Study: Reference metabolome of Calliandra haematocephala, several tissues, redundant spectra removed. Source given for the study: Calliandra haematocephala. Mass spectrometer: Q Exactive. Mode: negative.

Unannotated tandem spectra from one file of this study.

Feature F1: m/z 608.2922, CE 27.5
{61.9883, 100},{125.0244, 3},{169.0143, 4}

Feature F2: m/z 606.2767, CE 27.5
{61.9883, 100}

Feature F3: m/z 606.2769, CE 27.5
{61.9883, 100}

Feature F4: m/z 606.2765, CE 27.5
{61.9883, 100}

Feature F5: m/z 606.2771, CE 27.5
{61.9883, 100}

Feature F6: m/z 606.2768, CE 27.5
{61.9883, 100},{125.0243, 3},{169.0141, 2}

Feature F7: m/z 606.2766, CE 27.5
{61.9883, 100},{80.9651, 4}

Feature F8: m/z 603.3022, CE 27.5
{60.9931, 11},{78.9593, 10},{88.0040, 16},{88.9880, 79},{89.0245, 100},{96.9598, 9},{125.0236, 9},{169.0150, 11},{422.7821, 8},{494.3656, 9}

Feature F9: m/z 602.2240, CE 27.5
{61.9883, 100},{125.0245, 14},{161.0247, 5},{169.0138, 5}

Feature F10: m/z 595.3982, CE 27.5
{229.9180, 100},{300.2247, 64},{304.9142, 60},{314.0891, 55},{368.1121, 67},{557.3727, 67}

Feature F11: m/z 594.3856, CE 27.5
{61.9883, 100}

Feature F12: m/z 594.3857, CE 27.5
{61.9883, 100},{152.9953, 3},{281.2479, 10},{509.2881, 6}
